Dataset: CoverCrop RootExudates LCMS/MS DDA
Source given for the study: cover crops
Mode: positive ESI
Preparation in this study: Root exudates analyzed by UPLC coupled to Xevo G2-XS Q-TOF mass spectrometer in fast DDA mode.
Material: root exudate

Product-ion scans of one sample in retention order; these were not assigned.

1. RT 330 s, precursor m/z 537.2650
MAJOR [50-100%]: m/z 89.062; 129.054; 173.108; 322.908; 331.788; 386.124; 416.276; 461.764; 473.786; 527.182

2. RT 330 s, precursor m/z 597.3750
MAJOR [50-100%]: m/z 346.150; 468.298; 483.230; 517.683; 554.073; 588.422
MODERATE [15-50%]: m/z 195.990; 467.327; 561.272; 570.418

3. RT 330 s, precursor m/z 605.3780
MAJOR [50-100%]: m/z 129.103; 175.100; 237.868; 486.817; 492.696; 506.268; 520.017; 559.148; 582.393; 595.064

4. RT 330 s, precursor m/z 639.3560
MAJOR [50-100%]: m/z 639.351
MINOR [0-15%]: m/z 359.157; 421.875; 495.187; 530.802; 609.418; 630.444; 630.940; 633.441; 637.240

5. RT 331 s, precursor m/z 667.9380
MAJOR [50-100%]: m/z 80.977; 294.061; 327.224; 422.773; 477.188; 490.738; 594.677; 598.925; 636.522; 645.324

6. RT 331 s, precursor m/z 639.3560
MAJOR [50-100%]: m/z 639.358
MINOR [0-15%]: m/z 339.188; 343.252; 356.163; 469.319; 554.363; 563.750; 576.927; 631.455; 631.879

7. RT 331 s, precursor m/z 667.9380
MAJOR [50-100%]: m/z 552.951; 596.929
MODERATE [15-50%]: m/z 167.006; 198.118; 381.307; 438.901; 468.180; 473.225; 633.830; 634.883

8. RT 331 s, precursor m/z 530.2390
MAJOR [50-100%]: m/z 98.097; 301.096; 307.740; 345.269; 400.052; 430.949; 443.192; 446.361
MODERATE [15-50%]: m/z 142.955; 283.187

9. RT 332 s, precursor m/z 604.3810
MAJOR [50-100%]: m/z 127.042; 405.966; 434.393; 451.148; 498.188; 520.069; 555.817; 556.743; 567.622; 593.580

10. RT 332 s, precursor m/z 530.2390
MAJOR [50-100%]: m/z 205.124; 209.171; 438.339
MODERATE [15-50%]: m/z 267.153; 324.966; 332.164; 408.288; 412.083; 449.200; 457.823

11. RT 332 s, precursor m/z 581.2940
MAJOR [50-100%]: m/z 172.096; 183.093; 280.156; 372.014; 450.289; 461.046; 470.960; 525.768; 549.706; 564.451

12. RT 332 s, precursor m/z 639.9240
MAJOR [50-100%]: m/z 228.170; 639.916
MODERATE [15-50%]: m/z 173.099; 343.197; 439.115; 496.949; 535.976; 567.452; 573.395; 588.715

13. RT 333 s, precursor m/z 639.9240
MAJOR [50-100%]: m/z 639.915
MODERATE [15-50%]: m/z 323.243; 371.109; 382.124; 417.214; 454.839; 476.004; 493.324; 530.688; 590.883

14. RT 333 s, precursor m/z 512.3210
MAJOR [50-100%]: m/z 114.091; 132.111; 228.223; 241.163; 296.762; 439.214; 455.311; 455.848; 456.220; 461.756

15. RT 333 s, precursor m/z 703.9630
MAJOR [50-100%]: m/z 703.971
MODERATE [15-50%]: m/z 440.707
MINOR [0-15%]: m/z 110.097; 354.255; 453.349; 503.155; 602.894; 656.129; 672.990; 685.196

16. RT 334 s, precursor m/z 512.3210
MAJOR [50-100%]: m/z 336.079; 389.781; 425.904; 452.065; 497.855
MODERATE [15-50%]: m/z 162.126; 235.137; 386.305; 472.279; 501.986

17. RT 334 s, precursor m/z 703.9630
MAJOR [50-100%]: m/z 703.973
MODERATE [15-50%]: m/z 676.272
MINOR [0-15%]: m/z 134.959; 528.916; 533.349; 578.272; 603.878; 616.361; 624.247; 687.451

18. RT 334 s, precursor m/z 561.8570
MAJOR [50-100%]: m/z 346.125; 441.719; 471.499; 503.331; 561.858
MODERATE [15-50%]: m/z 220.179; 259.110; 262.721; 398.308; 443.206

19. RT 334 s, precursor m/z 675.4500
MAJOR [50-100%]: m/z 397.192; 416.112; 509.288; 541.021; 559.933; 561.172; 575.896; 592.479; 615.326; 646.487

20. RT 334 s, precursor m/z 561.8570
MAJOR [50-100%]: m/z 440.350
MODERATE [15-50%]: m/z 209.168; 301.094; 318.070; 349.212; 361.901; 446.267; 453.313; 465.056; 472.256

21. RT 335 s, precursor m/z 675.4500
MAJOR [50-100%]: m/z 489.114; 506.330; 537.111; 549.654; 563.404; 586.121; 622.327; 630.317; 665.979; 670.230

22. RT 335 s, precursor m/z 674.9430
MAJOR [50-100%]: m/z 390.277; 397.142; 575.906; 610.480; 631.948; 635.221; 666.959
MODERATE [15-50%]: m/z 530.377; 564.000; 652.966

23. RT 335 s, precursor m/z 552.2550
MAJOR [50-100%]: m/z 268.129; 307.088; 368.782; 388.001; 438.939; 462.357; 464.187; 470.112; 523.912; 529.876

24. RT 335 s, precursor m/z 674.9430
MAJOR [50-100%]: m/z 674.949
MINOR [0-15%]: m/z 353.198; 436.182; 484.260; 534.997; 571.941; 635.229; 658.270; 667.221; 667.479

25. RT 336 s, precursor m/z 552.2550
MAJOR [50-100%]: m/z 114.090; 114.101; 193.088; 333.267; 367.792; 391.200; 415.820; 424.844; 442.238; 492.222

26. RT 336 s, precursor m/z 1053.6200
MAJOR [50-100%]: m/z 1053.605
MINOR [0-15%]: m/z 311.186; 487.332; 686.625; 701.315; 702.580; 901.371; 979.905; 1012.380; 1036.290

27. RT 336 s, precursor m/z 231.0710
MAJOR [50-100%]: m/z 80.950; 153.060; 174.132; 189.116; 190.070; 216.170; 216.179
MODERATE [15-50%]: m/z 128.062; 141.940; 213.131

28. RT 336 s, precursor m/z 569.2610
MAJOR [50-100%]: m/z 546.278
MODERATE [15-50%]: m/z 525.774; 546.782
MINOR [0-15%]: m/z 393.183; 420.322; 422.058; 480.216; 524.272; 559.798; 569.262

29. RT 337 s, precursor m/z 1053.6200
MAJOR [50-100%]: m/z 1053.606
MINOR [0-15%]: m/z 602.799; 649.878; 653.268; 895.624; 909.827; 927.396; 957.691; 993.140; 1048.165

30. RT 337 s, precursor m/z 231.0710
MAJOR [50-100%]: m/z 121.088; 130.061; 145.084; 160.056; 162.063; 163.039; 174.123; 188.110; 190.062
MODERATE [15-50%]: m/z 188.064

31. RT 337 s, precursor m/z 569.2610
MAJOR [50-100%]: m/z 140.070; 228.164; 267.917; 331.169; 380.298; 493.273; 521.663; 539.874; 559.373; 563.327

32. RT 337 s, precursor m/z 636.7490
MAJOR [50-100%]: m/z 455.321; 483.039; 510.163; 570.152; 631.017
MODERATE [15-50%]: m/z 349.122; 420.171; 433.243; 452.106; 565.891

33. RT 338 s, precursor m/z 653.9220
MAJOR [50-100%]: m/z 295.132; 322.824; 333.154; 575.390; 607.438; 607.660
MODERATE [15-50%]: m/z 279.077; 598.478; 609.270; 618.804

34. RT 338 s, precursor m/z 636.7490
MAJOR [50-100%]: m/z 187.138; 250.123; 281.125; 447.135; 457.073; 537.617; 574.424; 594.288; 594.368; 627.105

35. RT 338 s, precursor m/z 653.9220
MAJOR [50-100%]: m/z 142.133; 197.078; 279.068; 450.293; 453.926; 591.415
MODERATE [15-50%]: m/z 458.155; 462.295; 568.004; 637.246

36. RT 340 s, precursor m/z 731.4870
MAJOR [50-100%]: m/z 113.105; 643.701
MODERATE [15-50%]: m/z 295.146; 350.951; 588.380; 599.865; 682.756; 682.798; 694.891; 714.306

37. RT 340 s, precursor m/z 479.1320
MAJOR [50-100%]: m/z 265.108
MODERATE [15-50%]: m/z 265.119
MINOR [0-15%]: m/z 149.021; 189.050; 207.058; 208.071; 228.082; 266.123; 291.207; 375.111

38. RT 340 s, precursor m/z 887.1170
MAJOR [50-100%]: m/z 887.114
MINOR [0-15%]: m/z 145.054; 326.172; 666.951; 696.262; 713.171; 714.009; 723.425; 802.608; 865.901

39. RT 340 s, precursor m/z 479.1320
MAJOR [50-100%]: m/z 265.108
MODERATE [15-50%]: m/z 207.072
MINOR [0-15%]: m/z 178.019; 207.061; 230.233; 335.146; 375.114; 376.122; 377.236; 479.126

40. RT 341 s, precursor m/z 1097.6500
MAJOR [50-100%]: m/z 1097.637
MINOR [0-15%]: m/z 521.596; 535.590; 575.281; 822.439; 885.334; 887.252; 973.675; 1004.090; 1051.735

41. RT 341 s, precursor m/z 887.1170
MAJOR [50-100%]: m/z 887.116
MINOR [0-15%]: m/z 370.197; 474.655; 562.318; 599.161; 803.234; 807.389; 846.046; 854.290; 867.051

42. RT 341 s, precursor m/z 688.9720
MAJOR [50-100%]: m/z 134.056
MODERATE [15-50%]: m/z 317.109; 324.178; 411.181; 419.206; 541.930; 625.877; 637.417; 654.313; 683.545

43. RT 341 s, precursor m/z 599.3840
MAJOR [50-100%]: m/z 184.076; 253.083; 262.070; 375.314; 436.206; 442.111; 455.325; 546.285; 558.978; 578.284

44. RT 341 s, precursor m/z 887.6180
MAJOR [50-100%]: m/z 887.617
MINOR [0-15%]: m/z 537.351; 611.367; 639.926; 685.038; 794.371; 794.567; 796.675; 845.544; 864.771

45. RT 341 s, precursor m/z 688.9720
MAJOR [50-100%]: m/z 181.093; 659.440; 666.613; 669.671
MODERATE [15-50%]: m/z 363.077; 398.240; 414.167; 483.921; 546.834; 628.656

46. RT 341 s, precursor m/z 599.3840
MAJOR [50-100%]: m/z 315.071; 499.154; 568.308
MODERATE [15-50%]: m/z 300.086; 396.228; 411.272; 542.013; 554.760; 578.385; 585.889

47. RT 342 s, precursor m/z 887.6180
MAJOR [50-100%]: m/z 755.495; 786.736; 857.475
MODERATE [15-50%]: m/z 636.732; 661.305; 754.098; 770.010; 824.080; 842.425; 862.488

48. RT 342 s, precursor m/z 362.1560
MAJOR [50-100%]: m/z 114.097; 122.074; 245.083; 318.125
MODERATE [15-50%]: m/z 87.080; 150.106; 258.227; 302.114; 318.107; 347.163

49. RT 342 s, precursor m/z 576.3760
MAJOR [50-100%]: m/z 576.385
MODERATE [15-50%]: m/z 499.359
MINOR [0-15%]: m/z 128.116; 133.087; 246.188; 322.996; 409.966; 504.866; 512.874; 553.391

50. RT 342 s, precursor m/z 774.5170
MAJOR [50-100%]: m/z 774.515
MINOR [0-15%]: m/z 354.242; 542.299; 602.760; 621.797; 662.908; 735.395; 749.297; 755.107; 765.300

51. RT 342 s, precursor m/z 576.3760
MAJOR [50-100%]: m/z 159.021; 291.163; 302.691; 399.125; 418.277; 443.026; 448.951; 501.896; 521.217; 565.364

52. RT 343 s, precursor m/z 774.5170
MAJOR [50-100%]: m/z 503.254; 574.390; 575.988; 607.380; 666.332; 691.828; 695.994; 729.284; 730.206; 766.901

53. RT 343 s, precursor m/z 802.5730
MAJOR [50-100%]: m/z 802.563
MINOR [0-15%]: m/z 392.078; 446.017; 516.252; 550.942; 628.612; 634.710; 655.402; 792.383; 796.315

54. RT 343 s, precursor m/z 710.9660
MAJOR [50-100%]: m/z 261.151; 430.185; 531.237; 564.471; 582.890; 602.968; 624.825; 631.975; 702.872; 706.160

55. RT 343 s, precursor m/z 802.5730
MAJOR [50-100%]: m/z 802.570
MINOR [0-15%]: m/z 263.066; 458.275; 538.838; 653.209; 656.928; 659.092; 751.312; 776.971; 787.533

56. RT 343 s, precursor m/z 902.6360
MAJOR [50-100%]: m/z 902.635
MINOR [0-15%]: m/z 327.133; 511.196; 588.966; 627.691; 631.138; 638.064; 664.271; 788.565; 858.193

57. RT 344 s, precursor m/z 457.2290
MAJOR [50-100%]: m/z 142.059; 267.170; 311.209; 324.068; 363.009; 366.029; 369.179; 417.223; 439.053
MODERATE [15-50%]: m/z 439.189

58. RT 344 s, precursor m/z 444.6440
MAJOR [50-100%]: m/z 86.965; 111.045; 197.185; 317.064; 354.737; 369.210; 379.797; 388.208
MODERATE [15-50%]: m/z 363.991; 435.790

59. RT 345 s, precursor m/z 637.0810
MAJOR [50-100%]: m/z 220.070; 278.172; 504.140; 566.109; 601.279
MODERATE [15-50%]: m/z 140.072; 454.344; 549.246; 555.275; 607.782

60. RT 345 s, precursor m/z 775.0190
MAJOR [50-100%]: m/z 775.017
MINOR [0-15%]: m/z 114.096; 373.187; 419.136; 515.240; 516.518; 539.018; 580.028; 663.284; 709.224

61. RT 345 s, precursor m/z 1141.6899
MAJOR [50-100%]: m/z 731.519; 1007.591; 1029.493; 1051.631; 1078.204
MODERATE [15-50%]: m/z 585.056; 1011.844; 1016.628; 1055.774; 1092.711

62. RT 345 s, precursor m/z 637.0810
MAJOR [50-100%]: m/z 134.095; 531.959; 558.110; 593.157; 594.080; 605.929
MODERATE [15-50%]: m/z 277.043; 509.762; 590.830; 628.414

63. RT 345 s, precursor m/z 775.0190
MAJOR [50-100%]: m/z 775.023
MINOR [0-15%]: m/z 469.911; 502.831; 544.635; 601.800; 644.109; 728.842; 748.739; 765.835; 767.520

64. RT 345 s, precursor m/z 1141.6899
MAJOR [50-100%]: m/z 704.133; 897.166; 926.462; 954.825; 959.050; 1039.598; 1046.631; 1066.449; 1074.049; 1131.374

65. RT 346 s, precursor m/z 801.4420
MAJOR [50-100%]: m/z 801.445
MINOR [0-15%]: m/z 444.331; 445.461; 452.858; 467.160; 577.292; 702.848; 713.498; 725.080; 793.818

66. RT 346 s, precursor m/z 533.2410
MAJOR [50-100%]: m/z 285.085; 475.251; 490.304; 533.234
MODERATE [15-50%]: m/z 277.157; 379.281; 395.037; 434.192; 462.343; 477.338

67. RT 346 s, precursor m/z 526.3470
MAJOR [50-100%]: m/z 340.198; 348.142; 466.277; 510.311
MODERATE [15-50%]: m/z 185.121; 211.193; 378.232; 398.367; 403.247; 406.184

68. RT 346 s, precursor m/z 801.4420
MAJOR [50-100%]: m/z 801.445
MINOR [0-15%]: m/z 475.519; 545.400; 652.802; 677.728; 680.016; 722.908; 728.255; 754.141; 775.690

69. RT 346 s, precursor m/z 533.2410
MAJOR [50-100%]: m/z 533.239
MODERATE [15-50%]: m/z 236.139; 268.724; 271.087; 390.294; 439.219; 445.266; 475.146; 475.955; 507.020

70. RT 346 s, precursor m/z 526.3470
MAJOR [50-100%]: m/z 114.091; 341.220; 359.262; 452.185
MODERATE [15-50%]: m/z 257.104; 281.184; 315.251; 342.128; 374.029; 466.166

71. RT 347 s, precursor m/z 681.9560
MAJOR [50-100%]: m/z 440.821; 523.804; 563.120; 621.922; 640.438
MODERATE [15-50%]: m/z 100.110; 371.112; 394.279; 524.713; 651.755

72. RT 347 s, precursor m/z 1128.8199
MAJOR [50-100%]: m/z 1128.809
MINOR [0-15%]: m/z 860.627; 996.019; 1019.272; 1094.320; 1097.359; 1107.710; 1118.402; 1124.871; 1127.022

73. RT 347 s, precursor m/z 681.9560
MAJOR [50-100%]: m/z 681.965
MODERATE [15-50%]: m/z 667.958
MINOR [0-15%]: m/z 392.170; 510.589; 582.934; 616.233; 618.970; 627.065; 669.409; 673.844

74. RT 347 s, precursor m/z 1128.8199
MAJOR [50-100%]: m/z 1128.825
MODERATE [15-50%]: m/z 785.822; 850.001; 901.319; 917.698; 986.233; 1022.189; 1046.277
MINOR [0-15%]: m/z 865.839; 1110.951

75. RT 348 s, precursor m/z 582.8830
MAJOR [50-100%]: m/z 241.147; 291.721; 373.162; 449.344; 552.816
MODERATE [15-50%]: m/z 184.082; 199.077; 326.285; 519.354; 561.977

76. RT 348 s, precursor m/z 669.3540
MAJOR [50-100%]: m/z 152.977; 272.223; 327.136; 361.124; 454.321; 520.340; 525.299; 549.292; 587.160; 667.518

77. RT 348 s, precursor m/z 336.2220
MAJOR [50-100%]: m/z 237.150
MODERATE [15-50%]: m/z 80.052; 112.113; 236.168; 237.161; 238.160
MINOR [0-15%]: m/z 91.058; 107.050; 184.950; 276.149

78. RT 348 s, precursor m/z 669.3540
MAJOR [50-100%]: m/z 96.085; 327.107; 343.151; 460.264; 520.366; 546.216; 562.899; 583.403; 598.431; 647.947

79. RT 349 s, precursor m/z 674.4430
MAJOR [50-100%]: m/z 315.083; 507.217; 544.302; 609.942; 624.962; 670.132
MODERATE [15-50%]: m/z 348.167; 402.147; 657.397; 658.136

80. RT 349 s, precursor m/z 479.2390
MAJOR [50-100%]: m/z 345.136; 461.285
MODERATE [15-50%]: m/z 127.072; 139.917; 149.041; 287.127; 323.063; 373.147; 431.981; 444.353

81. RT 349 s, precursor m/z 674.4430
MAJOR [50-100%]: m/z 170.014; 452.036; 458.063; 526.238; 544.898; 550.032; 559.147; 600.504; 643.096; 657.516

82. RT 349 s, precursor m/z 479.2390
MAJOR [50-100%]: m/z 114.091; 187.014
MODERATE [15-50%]: m/z 126.099; 273.201; 274.093; 297.086; 313.062; 453.348; 461.252; 470.360

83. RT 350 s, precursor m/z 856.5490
MAJOR [50-100%]: m/z 839.511; 839.547; 840.527
MODERATE [15-50%]: m/z 113.111; 133.092; 149.082; 223.158; 593.868; 774.993; 838.350

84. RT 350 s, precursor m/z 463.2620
MAJOR [50-100%]: m/z 463.256
MODERATE [15-50%]: m/z 133.083; 182.118; 227.064; 228.037; 233.106; 322.729; 360.185; 392.170; 445.267

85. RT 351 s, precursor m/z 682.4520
MAJOR [50-100%]: m/z 335.029; 366.206; 517.695; 569.743; 600.893; 619.374; 619.681; 620.301; 637.172; 653.711

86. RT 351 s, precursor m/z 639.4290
MAJOR [50-100%]: m/z 639.434
MINOR [0-15%]: m/z 86.096; 126.094; 258.151; 327.123; 354.091; 384.213; 442.091; 465.684; 604.182

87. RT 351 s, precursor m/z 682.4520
MAJOR [50-100%]: m/z 297.081; 354.222; 357.143; 365.203; 411.203; 418.687; 441.038; 562.404; 593.104; 636.313

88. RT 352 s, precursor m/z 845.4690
MAJOR [50-100%]: m/z 845.472
MINOR [0-15%]: m/z 170.164; 587.126; 647.225; 728.448; 740.929; 790.778; 805.279; 812.390; 814.719

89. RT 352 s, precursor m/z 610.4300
MAJOR [50-100%]: m/z 114.090; 219.178; 298.925; 438.220; 442.318; 538.412; 553.380; 589.355; 605.376
MODERATE [15-50%]: m/z 405.136

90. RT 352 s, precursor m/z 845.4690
MAJOR [50-100%]: m/z 845.478
MINOR [0-15%]: m/z 189.030; 359.202; 614.109; 641.905; 649.228; 661.853; 693.109; 766.544; 781.171

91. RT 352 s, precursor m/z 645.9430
MAJOR [50-100%]: m/z 645.949
MODERATE [15-50%]: m/z 127.042; 211.132; 381.163; 620.740
MINOR [0-15%]: m/z 90.065; 133.087; 177.109; 311.757; 485.294

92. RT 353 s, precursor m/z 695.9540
MAJOR [50-100%]: m/z 254.145; 665.423
MODERATE [15-50%]: m/z 283.032; 294.111; 354.879; 395.210; 432.228; 620.761; 632.959; 636.375

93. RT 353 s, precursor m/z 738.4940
MAJOR [50-100%]: m/z 738.493
MODERATE [15-50%]: m/z 630.442
MINOR [0-15%]: m/z 346.220; 421.224; 440.340; 475.517; 626.410; 662.969; 686.036; 697.569

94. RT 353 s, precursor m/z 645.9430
MAJOR [50-100%]: m/z 175.098; 278.881; 293.236; 587.149
MODERATE [15-50%]: m/z 301.108; 480.338; 585.277; 595.396; 623.335; 624.971

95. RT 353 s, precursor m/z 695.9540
MAJOR [50-100%]: m/z 695.955
MODERATE [15-50%]: m/z 327.244; 336.246; 382.888; 397.239; 413.916; 580.079; 650.031; 664.456; 674.528

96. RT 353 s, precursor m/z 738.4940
MAJOR [50-100%]: m/z 738.490
MODERATE [15-50%]: m/z 410.700; 568.108; 590.124; 615.414; 656.758; 665.976; 682.007
MINOR [0-15%]: m/z 280.133; 659.655

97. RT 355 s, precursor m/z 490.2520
MAJOR [50-100%]: m/z 146.017; 210.149; 263.147; 292.094; 357.240; 376.027; 384.211; 393.211; 473.231; 473.251

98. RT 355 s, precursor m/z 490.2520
MAJOR [50-100%]: m/z 196.184; 295.133
MODERATE [15-50%]: m/z 146.117; 147.105; 223.144; 304.763; 318.192; 413.197; 431.204; 447.194

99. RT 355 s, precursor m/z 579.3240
MAJOR [50-100%]: m/z 114.089; 236.043; 313.733; 320.195; 373.166; 432.235; 461.244; 517.150; 545.112; 579.321

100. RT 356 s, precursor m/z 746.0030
MAJOR [50-100%]: m/z 126.965; 331.186; 483.284; 494.281; 546.278; 633.811; 695.985; 704.825
MODERATE [15-50%]: m/z 478.145; 655.357

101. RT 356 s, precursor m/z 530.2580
MAJOR [50-100%]: m/z 219.148; 284.193; 307.135; 341.275; 425.289; 512.274
MODERATE [15-50%]: m/z 229.155; 302.098; 323.989; 519.014

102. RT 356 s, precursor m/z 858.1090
MAJOR [50-100%]: m/z 858.111
MINOR [0-15%]: m/z 319.059; 327.156; 473.102; 554.610; 599.672; 697.119; 744.332; 762.828; 852.483

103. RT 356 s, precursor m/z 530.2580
MAJOR [50-100%]: m/z 137.045; 151.076; 251.190; 318.164; 519.608
MODERATE [15-50%]: m/z 314.037; 383.269; 397.069; 408.799; 447.986

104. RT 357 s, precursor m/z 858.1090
MAJOR [50-100%]: m/z 858.110
MODERATE [15-50%]: m/z 854.222
MINOR [0-15%]: m/z 286.217; 643.662; 691.688; 695.182; 701.475; 709.116; 760.271; 817.034

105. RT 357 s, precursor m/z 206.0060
MAJOR [50-100%]: m/z 148.022; 149.024; 173.032
MODERATE [15-50%]: m/z 106.074; 120.080; 121.030; 148.029; 162.131; 163.146; 188.057

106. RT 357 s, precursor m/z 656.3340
MAJOR [50-100%]: m/z 112.072; 194.118; 494.336; 524.423; 536.339; 573.742; 618.448
MODERATE [15-50%]: m/z 237.170; 239.927; 336.080

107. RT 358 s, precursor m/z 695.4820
MAJOR [50-100%]: m/z 695.484
MINOR [0-15%]: m/z 233.166; 485.047; 501.134; 592.707; 603.344; 673.395; 675.463; 676.335; 687.962

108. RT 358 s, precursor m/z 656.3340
MAJOR [50-100%]: m/z 656.334
MODERATE [15-50%]: m/z 354.152; 387.272; 395.223; 535.998; 550.670; 576.288; 592.883; 638.376; 649.682

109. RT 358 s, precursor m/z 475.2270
MAJOR [50-100%]: m/z 135.080; 197.011; 221.125; 243.110; 293.079; 355.221
MODERATE [15-50%]: m/z 133.088; 271.086; 411.146; 421.076

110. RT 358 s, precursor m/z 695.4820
MAJOR [50-100%]: m/z 576.663; 613.941
MODERATE [15-50%]: m/z 373.199; 451.080; 482.296; 506.807; 563.229; 614.927; 624.033; 687.797

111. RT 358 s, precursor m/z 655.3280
MAJOR [50-100%]: m/z 655.326
MODERATE [15-50%]: m/z 325.247; 357.058; 572.987; 626.481; 647.424
MINOR [0-15%]: m/z 333.216; 369.182; 439.249; 634.579

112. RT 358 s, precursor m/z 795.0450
MAJOR [50-100%]: m/z 795.045
MINOR [0-15%]: m/z 113.063; 508.395; 643.059; 675.818; 697.338; 704.762; 706.804; 754.000; 754.110

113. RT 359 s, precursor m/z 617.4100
MAJOR [50-100%]: m/z 447.690; 450.097; 474.358; 487.279; 488.391; 516.885; 544.914; 558.243; 603.434
MODERATE [15-50%]: m/z 595.489

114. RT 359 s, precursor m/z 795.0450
MAJOR [50-100%]: m/z 795.047
MODERATE [15-50%]: m/z 556.891; 665.782
MINOR [0-15%]: m/z 353.115; 427.044; 428.324; 675.128; 683.811; 751.456; 752.531

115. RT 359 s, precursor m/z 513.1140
MAJOR [50-100%]: m/z 205.116; 251.090; 262.184; 275.212; 279.090; 349.164; 367.174; 367.188; 369.176; 376.285

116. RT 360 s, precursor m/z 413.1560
MAJOR [50-100%]: m/z 367.178
MODERATE [15-50%]: m/z 251.095; 331.155
MINOR [0-15%]: m/z 237.083; 261.084; 279.095; 331.168; 349.172; 368.189; 373.198

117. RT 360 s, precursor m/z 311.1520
MAJOR [50-100%]: m/z 252.142
MODERATE [15-50%]: m/z 91.057; 95.093; 107.085; 109.100; 137.097; 191.112; 219.104; 223.091; 271.198

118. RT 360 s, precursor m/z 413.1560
MAJOR [50-100%]: m/z 367.180
MODERATE [15-50%]: m/z 251.098; 331.158; 368.181
MINOR [0-15%]: m/z 223.102; 237.082; 349.162; 349.177; 368.199; 373.188
